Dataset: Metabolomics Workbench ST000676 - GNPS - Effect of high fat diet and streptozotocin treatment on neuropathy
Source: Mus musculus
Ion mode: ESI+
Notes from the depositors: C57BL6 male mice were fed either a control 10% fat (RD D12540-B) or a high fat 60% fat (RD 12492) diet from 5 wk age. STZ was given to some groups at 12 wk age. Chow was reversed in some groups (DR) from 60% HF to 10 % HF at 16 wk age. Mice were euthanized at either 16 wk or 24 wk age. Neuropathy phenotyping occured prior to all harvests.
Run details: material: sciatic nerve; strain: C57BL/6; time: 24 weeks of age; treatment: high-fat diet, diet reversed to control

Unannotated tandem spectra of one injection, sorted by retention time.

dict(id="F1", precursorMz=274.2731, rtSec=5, peak_list=[(257.2563, 42), (257.1436, 40), (257.1282, 32), (256.2579, 72), (239.1925, 36), (239.1536, 100), (239.1185, 70), (221.1118, 44), (215.1326, 65), (193.1195, 34), (173.1247, 92), (131.0766, 31), (88.1103, 55), (59.0585, 31)])

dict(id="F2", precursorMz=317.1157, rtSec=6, peak_list=[(317.1173, 100), (300.2655, 6), (300.1545, 7), (282.2564, 2), (282.2288, 3), (275.1515, 3), (264.2460, 5), (256.9651, 51), (214.9555, 3), (196.9652, 2), (196.9180, 2), (98.9730, 9), (88.1114, 2), (59.0622, 4)])

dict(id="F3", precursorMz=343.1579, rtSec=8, peak_list=[(327.0733, 5), (326.2978, 3), (302.1364, 100), (301.1348, 15), (241.9826, 4), (194.9171, 3), (163.0712, 14), (105.0317, 5), (59.0616, 4)])

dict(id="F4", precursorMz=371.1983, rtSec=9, peak_list=[(371.1969, 100), (355.2160, 4), (354.3732, 12), (354.2721, 6), (354.1978, 4), (353.2499, 4), (353.0374, 5), (311.0309, 10), (310.8994, 4), (268.9732, 8), (147.0673, 3), (129.0536, 8), (111.0425, 4), (59.0621, 62)])

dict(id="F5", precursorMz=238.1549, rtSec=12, peak_list=[(221.1445, 100), (220.1322, 20), (203.0856, 28), (196.9129, 37), (196.1382, 48), (196.1022, 24), (193.1505, 16), (180.0990, 17), (179.0798, 16), (154.0875, 32), (137.0287, 18), (136.9197, 15), (88.1105, 15), (84.0790, 64)])

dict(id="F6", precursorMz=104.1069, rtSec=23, peak_list=[(104.1045, 100), (60.0815, 76), (59.0737, 6), (58.0659, 57)])

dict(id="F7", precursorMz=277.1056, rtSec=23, peak_list=[(277.1052, 100), (136.9396, 3), (112.8956, 48)])

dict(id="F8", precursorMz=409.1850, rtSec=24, peak_list=[(409.1833, 100), (310.8472, 71), (308.8513, 10), (268.8322, 2), (236.9145, 3), (234.9168, 6), (212.8693, 16), (210.8713, 5), (138.9380, 3), (136.9390, 10), (114.8923, 32), (112.8951, 17)])

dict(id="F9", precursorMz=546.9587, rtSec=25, peak_list=[(546.9576, 48), (464.9555, 21), (464.7894, 12), (448.9785, 11), (448.8143, 92), (382.9515, 11), (308.8457, 11), (300.9454, 30), (292.8761, 100), (284.9731, 19), (268.8308, 33), (218.9409, 11), (136.9395, 23), (112.8952, 47)])

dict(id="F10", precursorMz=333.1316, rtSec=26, peak_list=[(333.1331, 42), (234.9171, 68), (136.9394, 100)])

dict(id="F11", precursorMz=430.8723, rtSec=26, peak_list=[(430.8739, 27), (332.8957, 95), (234.9168, 100), (136.9397, 77)])

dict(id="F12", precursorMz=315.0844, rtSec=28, peak_list=[(315.0847, 100), (298.2625, 1), (297.2469, 1), (297.0340, 1), (270.8373, 1), (255.1211, 2), (217.1072, 1), (176.8763, 1), (150.9735, 1), (136.9770, 1), (136.9373, 1), (116.8927, 1)])
